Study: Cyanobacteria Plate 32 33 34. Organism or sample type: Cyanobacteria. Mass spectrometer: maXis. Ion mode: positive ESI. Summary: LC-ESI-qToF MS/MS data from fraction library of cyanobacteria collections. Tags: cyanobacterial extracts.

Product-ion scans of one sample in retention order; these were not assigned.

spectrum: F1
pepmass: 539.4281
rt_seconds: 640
mz: [262.249, 263.257, 280.261, 502.463, 521.485, 536.465, 536.609, 537.619, 539.428]
ab: [5, 3, 6, 6, 5, 3, 4, 6, 100]

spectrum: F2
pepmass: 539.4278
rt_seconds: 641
mz: [245.223, 250.252, 258.244, 262.254, 263.259, 280.264, 283.224, 311.257, 502.462, 503.477, 520.470, 536.463, 536.616, 537.465, 537.576, 537.613, 539.429]
ab: [4, 9, 4, 27, 6, 8, 4, 4, 10, 8, 13, 5, 9, 4, 4, 7, 100]

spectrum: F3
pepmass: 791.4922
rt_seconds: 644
mz: [103.075, 117.091, 135.123, 157.104, 165.119, 172.093, 175.134, 179.114, 219.159, 233.177, 237.158, 277.205, 309.281, 389.248, 451.340, 491.304, 563.383, 564.372, 599.418, 607.396, 621.420, 663.472, 679.468, 709.458, 715.489, 735.422, 736.434, 737.503, 767.513, 791.491]
ab: [5, 9, 6, 5, 4, 4, 10, 5, 7, 7, 4, 6, 11, 7, 4, 5, 6, 4, 5, 6, 8, 4, 10, 5, 7, 7, 5, 6, 7, 100]

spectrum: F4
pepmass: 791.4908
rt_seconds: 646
mz: [117.091, 155.112, 165.118, 173.113, 175.136, 229.142, 230.147, 263.197, 309.247, 309.284, 401.185, 445.960, 447.286, 450.300, 506.342, 541.339, 549.368, 561.364, 563.381, 564.377, 576.359, 599.430, 606.390, 621.414, 622.422, 665.442, 666.458, 679.464, 681.456, 735.420, 736.430, 737.497, 738.497, 787.524, 789.551, 791.493]
ab: [14, 6, 11, 12, 9, 9, 6, 6, 7, 11, 10, 8, 9, 7, 6, 6, 10, 7, 8, 9, 7, 6, 6, 6, 8, 7, 6, 7, 6, 10, 9, 7, 8, 6, 7, 100]

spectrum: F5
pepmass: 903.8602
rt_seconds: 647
mz: [103.076, 108.086, 115.075, 117.089, 161.116, 175.129, 183.097, 402.263, 491.317, 520.249, 535.347, 577.381, 593.273, 606.286, 607.287, 607.402, 608.410, 621.421, 651.430, 656.431, 661.301, 666.441, 679.470, 709.470, 723.485, 724.485, 767.515, 781.520, 811.538, 825.546, 839.579, 883.580, 900.881, 901.612, 902.133, 903.860]
ab: [61, 66, 64, 85, 56, 66, 53, 55, 60, 80, 81, 52, 85, 100, 95, 66, 53, 53, 67, 58, 61, 60, 50, 62, 75, 54, 63, 70, 61, 50, 50, 65, 50, 66, 50, 69]

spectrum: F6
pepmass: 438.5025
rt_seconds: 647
mz: [242.289, 438.501]
ab: [5, 100]

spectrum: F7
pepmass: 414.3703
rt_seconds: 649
mz: [268.116, 414.370]
ab: [7, 100]

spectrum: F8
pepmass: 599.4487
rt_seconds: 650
mz: [177.082, 208.157, 596.443, 597.467, 599.447]
ab: [8, 5, 9, 7, 100]

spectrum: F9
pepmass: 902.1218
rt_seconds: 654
mz: [103.076, 115.076, 117.091, 173.116, 186.129, 205.143, 219.158, 229.142, 233.174, 237.158, 447.302, 511.330, 520.245, 563.375, 593.385, 606.286, 607.295, 607.401, 621.425, 635.283, 649.421, 651.423, 661.302, 665.436, 694.464, 709.469, 723.489, 767.526, 781.524, 825.552, 826.580, 840.564, 883.597, 886.557, 899.596, 899.891]
ab: [51, 100, 88, 57, 54, 68, 68, 46, 90, 48, 75, 60, 72, 84, 68, 63, 47, 63, 49, 46, 57, 72, 62, 73, 49, 49, 61, 52, 58, 54, 46, 47, 61, 46, 45, 53]

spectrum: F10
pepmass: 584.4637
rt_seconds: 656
mz: [319.247, 581.640, 584.465]
ab: [9, 6, 100]

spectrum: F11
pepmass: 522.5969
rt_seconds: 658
mz: [508.480, 522.596]
ab: [5, 100]

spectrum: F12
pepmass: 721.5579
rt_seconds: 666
mz: [155.071, 173.116, 175.129, 179.114, 208.139, 214.135, 215.141, 219.156, 274.173, 283.264, 289.198, 317.194, 343.204, 395.751, 448.295, 491.313, 554.366, 555.352, 591.380, 604.400, 607.404, 608.424, 611.427, 633.480, 651.425, 665.440, 679.458, 685.451, 709.476, 719.463, 719.502, 719.543, 721.559]
ab: [3, 4, 3, 6, 3, 2, 3, 3, 2, 10, 3, 3, 3, 2, 3, 4, 3, 3, 2, 4, 5, 3, 2, 4, 7, 4, 4, 2, 3, 3, 7, 4, 100]

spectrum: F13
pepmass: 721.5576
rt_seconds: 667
mz: [101.079, 161.119, 173.120, 175.133, 220.127, 231.162, 283.260, 284.266, 304.694, 324.230, 333.223, 335.234, 389.246, 415.264, 445.274, 469.327, 489.318, 491.300, 504.318, 504.824, 550.349, 563.374, 569.372, 593.390, 607.398, 651.492, 652.426, 665.449, 709.486, 718.585, 719.433, 719.518, 721.558]
ab: [6, 5, 4, 3, 3, 3, 14, 4, 3, 4, 4, 5, 5, 3, 4, 4, 3, 6, 3, 3, 5, 3, 5, 4, 3, 3, 4, 6, 3, 4, 3, 6, 100]

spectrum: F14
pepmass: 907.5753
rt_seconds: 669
mz: [157.120, 161.116, 173.118, 219.157, 232.164, 263.175, 310.202, 430.513, 447.286, 473.311, 520.238, 569.885, 575.266, 606.280, 607.253, 642.431, 665.450, 709.467, 781.530, 782.543, 839.568, 902.872, 903.555, 903.872, 904.563, 905.568, 907.578]
ab: [5, 9, 9, 6, 14, 5, 6, 8, 8, 7, 9, 8, 6, 8, 7, 5, 8, 7, 5, 6, 8, 8, 8, 5, 16, 10, 100]

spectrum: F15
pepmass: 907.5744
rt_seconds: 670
mz: [115.074, 117.090, 173.114, 175.136, 233.173, 447.308, 492.290, 547.244, 565.235, 575.259, 576.225, 593.386, 606.255, 607.258, 607.400, 608.258, 620.401, 621.421, 626.272, 636.385, 661.302, 665.447, 679.460, 709.475, 723.485, 781.528, 851.511, 866.836, 867.307, 883.586, 887.512, 903.563, 903.879, 904.564, 905.560, 907.572]
ab: [7, 9, 5, 10, 6, 6, 6, 9, 10, 9, 6, 5, 6, 7, 7, 5, 6, 5, 5, 5, 6, 8, 7, 5, 5, 5, 12, 9, 8, 5, 5, 18, 6, 11, 14, 100]

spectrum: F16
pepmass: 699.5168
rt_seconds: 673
mz: [115.075, 155.076, 161.118, 172.098, 175.132, 186.128, 317.191, 343.214, 403.246, 417.262, 424.264, 447.272, 448.274, 449.271, 490.327, 491.316, 492.323, 497.319, 504.320, 511.325, 526.339, 549.368, 561.366, 563.372, 569.382, 607.405, 620.420, 633.426, 642.425, 651.422, 653.428, 677.439, 680.460, 697.420, 697.511, 699.518]
ab: [7, 4, 4, 5, 4, 4, 5, 4, 4, 4, 4, 73, 15, 5, 4, 4, 4, 4, 4, 4, 4, 10, 6, 5, 5, 13, 4, 4, 5, 8, 4, 4, 6, 4, 12, 100]

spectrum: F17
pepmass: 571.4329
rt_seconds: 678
mz: [314.193, 315.194, 317.201, 536.532, 569.420, 569.477, 571.433]
ab: [8, 24, 6, 5, 7, 7, 100]

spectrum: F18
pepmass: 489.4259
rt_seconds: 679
mz: [488.476, 489.427]
ab: [8, 100]

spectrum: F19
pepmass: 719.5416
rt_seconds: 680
mz: [117.093, 175.135, 191.126, 230.145, 233.173, 250.837, 273.160, 311.262, 328.240, 331.211, 395.256, 424.274, 447.286, 460.790, 468.803, 489.429, 496.318, 505.339, 518.331, 549.365, 553.867, 562.374, 563.368, 586.469, 607.401, 608.400, 621.417, 622.432, 649.930, 651.421, 663.447, 665.440, 678.430, 717.475, 717.537, 719.542]
ab: [3, 2, 3, 3, 5, 3, 3, 3, 3, 3, 3, 2, 4, 3, 2, 2, 2, 2, 3, 2, 2, 3, 2, 3, 3, 3, 2, 3, 4, 3, 2, 4, 4, 3, 5, 100]

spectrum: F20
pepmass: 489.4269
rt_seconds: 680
mz: [253.286, 489.428]
ab: [11, 100]

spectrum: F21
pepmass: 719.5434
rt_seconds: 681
mz: [175.134, 199.127, 223.811, 233.175, 237.168, 285.242, 311.258, 351.226, 357.221, 389.246, 415.272, 424.768, 433.271, 447.291, 491.318, 491.371, 505.331, 510.324, 521.462, 547.332, 549.363, 562.367, 569.380, 604.412, 607.402, 620.400, 620.909, 623.398, 651.430, 653.448, 663.435, 665.432, 695.461, 709.472, 717.566, 719.543]
ab: [10, 8, 7, 5, 5, 9, 4, 5, 6, 10, 4, 7, 6, 5, 7, 7, 8, 5, 5, 9, 7, 10, 5, 4, 8, 8, 6, 6, 5, 6, 5, 12, 5, 6, 7, 100]

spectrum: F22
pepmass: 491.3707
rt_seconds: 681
mz: [242.277, 489.425, 489.736, 489.800, 491.372]
ab: [9, 9, 8, 6, 100]

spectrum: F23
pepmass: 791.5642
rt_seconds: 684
mz: [117.089, 158.964, 173.117, 175.133, 186.124, 215.145, 219.156, 226.955, 231.166, 255.231, 311.201, 371.252, 373.250, 383.251, 383.765, 433.281, 447.297, 491.318, 505.334, 561.365, 564.379, 579.367, 586.479, 593.391, 598.402, 611.827, 621.422, 634.431, 665.442, 666.453, 758.492, 781.524, 787.610, 788.620, 789.593, 791.564]
ab: [6, 7, 5, 8, 5, 4, 3, 11, 4, 7, 4, 3, 4, 3, 5, 5, 4, 5, 7, 4, 4, 4, 5, 5, 4, 5, 5, 3, 6, 4, 4, 8, 4, 4, 5, 100]

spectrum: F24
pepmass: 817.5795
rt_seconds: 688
mz: [103.077, 115.073, 117.090, 172.105, 179.112, 255.198, 281.245, 282.247, 321.231, 357.230, 402.250, 431.777, 447.296, 448.301, 491.317, 562.363, 564.380, 577.388, 593.391, 598.393, 620.406, 621.411, 665.445, 677.440, 680.461, 720.971, 723.482, 738.500, 739.509, 753.489, 767.512, 781.523, 813.616, 814.633, 815.546, 817.581]
ab: [4, 4, 4, 3, 5, 4, 11, 4, 3, 4, 4, 4, 4, 5, 4, 5, 5, 4, 3, 4, 3, 5, 4, 5, 5, 4, 4, 3, 4, 3, 3, 4, 6, 4, 4, 100]

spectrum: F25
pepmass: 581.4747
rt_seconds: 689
mz: [579.361, 581.474]
ab: [6, 100]

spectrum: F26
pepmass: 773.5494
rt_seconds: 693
mz: [113.060, 117.091, 175.131, 186.121, 215.146, 219.158, 252.165, 258.159, 282.257, 387.234, 389.253, 419.265, 447.292, 460.310, 491.318, 492.310, 495.301, 504.330, 505.336, 549.357, 563.387, 591.376, 606.392, 607.399, 621.416, 635.906, 651.425, 665.442, 695.457, 700.457, 709.465, 722.474, 724.489, 737.495, 767.513, 773.554]
ab: [5, 7, 14, 6, 6, 6, 6, 6, 8, 6, 8, 6, 5, 5, 6, 5, 6, 8, 5, 6, 5, 6, 5, 8, 6, 5, 7, 6, 6, 8, 8, 6, 6, 9, 6, 100]

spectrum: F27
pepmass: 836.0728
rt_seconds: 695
mz: [103.075, 115.075, 117.090, 157.122, 161.117, 173.117, 175.132, 219.160, 230.148, 277.216, 295.200, 307.264, 308.270, 393.270, 447.288, 460.295, 505.334, 533.349, 562.372, 591.383, 593.387, 607.409, 620.404, 621.419, 649.432, 665.446, 680.459, 684.958, 709.468, 715.958, 723.492, 724.489, 737.502, 767.513, 781.522, 825.554]
ab: [21, 8, 10, 10, 21, 7, 14, 7, 8, 10, 7, 100, 12, 7, 10, 9, 15, 7, 7, 16, 10, 9, 8, 8, 7, 15, 8, 8, 7, 7, 9, 8, 9, 12, 9, 10]

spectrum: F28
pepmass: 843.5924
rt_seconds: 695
mz: [115.076, 173.120, 266.178, 307.262, 308.267, 389.254, 433.282, 445.282, 447.291, 491.320, 505.328, 518.341, 535.342, 563.377, 621.420, 652.433, 666.454, 679.458, 723.482, 737.498, 767.504, 781.528, 825.554, 830.817, 839.571, 839.640, 839.860, 840.647, 841.075, 841.261, 841.330, 841.578, 841.819, 841.902, 842.063, 843.595]
ab: [4, 3, 4, 4, 3, 3, 5, 3, 3, 3, 6, 3, 5, 5, 3, 3, 3, 3, 5, 4, 6, 3, 3, 3, 4, 4, 4, 6, 6, 3, 12, 12, 7, 5, 4, 100]

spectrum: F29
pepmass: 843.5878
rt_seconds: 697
mz: [117.088, 175.131, 307.268, 390.255, 415.261, 447.289, 491.313, 505.345, 535.352, 547.355, 549.362, 563.375, 607.405, 621.412, 665.446, 709.469, 721.462, 723.490, 724.490, 737.512, 767.521, 779.503, 781.517, 805.298, 825.549, 830.309, 839.575, 839.636, 840.568, 841.069, 841.313, 841.577, 841.830, 841.897, 842.072, 843.595]
ab: [9, 10, 12, 9, 12, 10, 11, 12, 9, 9, 18, 21, 19, 17, 14, 13, 9, 21, 13, 10, 10, 11, 10, 10, 15, 10, 17, 10, 14, 21, 38, 45, 21, 16, 13, 100]

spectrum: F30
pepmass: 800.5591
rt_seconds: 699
mz: [115.075, 117.092, 157.104, 175.131, 185.115, 186.125, 233.173, 237.163, 269.246, 291.215, 361.227, 411.273, 416.272, 447.290, 477.807, 489.312, 489.830, 491.325, 505.331, 549.362, 563.366, 575.380, 584.398, 593.383, 607.405, 621.417, 656.450, 665.435, 679.467, 680.457, 684.448, 686.464, 723.486, 742.988, 798.074, 800.569]
ab: [25, 14, 18, 15, 10, 12, 11, 13, 12, 10, 10, 10, 11, 20, 10, 17, 11, 14, 12, 10, 15, 11, 10, 12, 34, 25, 12, 10, 24, 12, 13, 10, 23, 11, 13, 100]

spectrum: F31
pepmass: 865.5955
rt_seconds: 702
mz: [115.076, 117.091, 157.102, 157.120, 175.133, 179.116, 186.128, 219.160, 233.176, 389.249, 433.273, 447.289, 460.295, 482.817, 490.316, 511.331, 511.840, 540.353, 593.392, 607.404, 622.431, 649.951, 665.445, 679.462, 685.467, 723.486, 724.488, 737.500, 738.509, 767.507, 768.519, 781.530, 839.565, 852.318, 853.589, 865.595]
ab: [36, 43, 48, 26, 40, 29, 34, 27, 48, 29, 33, 35, 28, 28, 26, 34, 28, 36, 36, 59, 35, 29, 73, 40, 28, 49, 37, 29, 34, 28, 26, 36, 46, 29, 34, 100]

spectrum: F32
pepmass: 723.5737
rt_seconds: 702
mz: [159.102, 175.131, 208.133, 219.159, 233.167, 267.838, 313.199, 388.255, 389.254, 460.304, 460.790, 475.806, 497.321, 511.334, 539.343, 549.353, 562.372, 563.377, 569.381, 591.395, 597.380, 597.883, 598.401, 607.394, 621.416, 627.406, 648.923, 651.429, 665.443, 677.440, 680.468, 685.435, 709.470, 720.525, 721.558, 723.572]
ab: [4, 5, 3, 4, 4, 3, 4, 4, 5, 4, 5, 4, 3, 6, 4, 5, 4, 3, 5, 4, 3, 4, 3, 5, 4, 3, 4, 5, 4, 3, 3, 4, 4, 3, 40, 100]

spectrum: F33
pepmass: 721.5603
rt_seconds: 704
mz: [117.092, 157.122, 175.132, 231.160, 233.182, 255.160, 313.201, 389.258, 424.266, 447.289, 495.336, 503.322, 505.338, 511.348, 519.338, 535.346, 536.351, 549.361, 563.377, 584.388, 591.379, 593.391, 607.398, 620.400, 621.413, 635.920, 651.415, 665.448, 679.460, 685.441, 709.469, 710.482, 717.610, 718.613, 719.481, 721.560]
ab: [2, 1, 2, 2, 3, 3, 3, 2, 1, 2, 1, 2, 2, 1, 2, 2, 2, 2, 1, 2, 2, 1, 1, 1, 1, 1, 2, 3, 1, 2, 2, 2, 2, 2, 2, 100]

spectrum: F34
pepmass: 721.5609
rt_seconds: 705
mz: [163.035, 172.107, 175.133, 208.136, 219.138, 295.708, 329.205, 389.265, 417.255, 447.300, 467.279, 473.316, 477.308, 489.811, 491.323, 492.318, 504.322, 505.335, 511.838, 526.337, 549.356, 588.510, 607.398, 621.430, 627.409, 665.441, 666.439, 668.410, 685.437, 695.455, 696.459, 719.493, 719.542, 721.561]
ab: [3, 2, 3, 2, 2, 4, 2, 3, 3, 2, 2, 2, 3, 2, 4, 3, 4, 5, 3, 3, 3, 2, 2, 2, 2, 3, 2, 3, 2, 3, 2, 4, 6, 100]

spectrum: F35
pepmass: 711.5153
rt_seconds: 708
mz: [175.132, 186.129, 269.244, 402.263, 447.295, 454.797, 475.810, 535.340, 547.342, 562.347, 588.483, 607.398, 621.417, 642.437, 649.426, 665.443, 711.516]
ab: [5, 5, 6, 5, 6, 5, 5, 7, 5, 4, 6, 7, 5, 5, 5, 6, 100]

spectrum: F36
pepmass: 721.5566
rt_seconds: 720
mz: [175.134, 179.124, 208.133, 219.161, 424.777, 433.273, 447.297, 460.803, 488.315, 496.323, 511.328, 546.861, 550.363, 583.389, 588.494, 607.395, 613.891, 622.413, 635.907, 641.429, 655.941, 679.452, 719.557, 721.559]
ab: [7, 6, 6, 6, 6, 8, 12, 10, 11, 6, 8, 9, 14, 7, 10, 6, 6, 8, 6, 6, 6, 8, 9, 100]

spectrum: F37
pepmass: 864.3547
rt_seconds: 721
mz: [99.082, 117.091, 157.121, 175.132, 179.118, 389.245, 447.293, 477.305, 491.319, 540.357, 540.849, 549.361, 563.370, 576.881, 607.404, 621.417, 665.447, 666.442, 707.477, 709.468, 723.487, 737.504, 738.500, 779.508, 781.526, 825.551, 826.572, 839.565, 860.953, 861.367, 861.603, 861.902, 862.242, 862.581, 864.357]
ab: [37, 42, 40, 50, 41, 55, 57, 41, 47, 40, 34, 86, 39, 48, 100, 69, 82, 40, 35, 38, 95, 46, 44, 41, 74, 57, 34, 54, 34, 34, 34, 38, 80, 95, 40]

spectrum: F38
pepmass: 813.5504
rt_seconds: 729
mz: [117.094, 147.078, 159.133, 165.093, 208.133, 233.186, 245.154, 277.215, 283.264, 284.269, 447.293, 457.278, 477.319, 491.318, 505.332, 510.000, 526.312, 549.353, 605.896, 607.401, 622.422, 679.454, 723.478, 737.507, 767.500, 781.526, 793.523, 811.894, 813.552]
ab: [7, 5, 5, 6, 6, 10, 4, 10, 100, 38, 8, 5, 4, 7, 7, 5, 5, 5, 5, 9, 6, 5, 5, 5, 5, 9, 5, 5, 5]

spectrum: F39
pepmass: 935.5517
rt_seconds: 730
mz: [117.086, 175.130, 255.163, 445.275, 451.214, 465.221, 475.234, 476.254, 477.253, 480.250, 493.215, 503.242, 504.252, 505.251, 507.278, 521.255, 534.227, 534.262, 535.262, 538.252, 551.221, 551.255, 552.238, 553.235, 579.258, 580.260, 638.270, 639.278, 667.273, 753.488, 876.487, 883.613, 897.635, 933.587, 933.664, 935.553]
ab: [6, 6, 5, 8, 5, 17, 5, 6, 5, 7, 13, 17, 14, 5, 10, 5, 10, 27, 13, 5, 8, 7, 11, 5, 35, 17, 11, 6, 8, 6, 5, 6, 5, 6, 7, 100]

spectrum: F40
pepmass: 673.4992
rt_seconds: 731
mz: [141.052, 163.039, 347.226, 391.243, 445.285, 446.293, 447.293, 549.349, 582.366, 593.393, 602.516, 603.531, 670.464, 671.484, 673.500]
ab: [4, 6, 7, 6, 7, 4, 5, 4, 4, 4, 6, 4, 7, 9, 100]
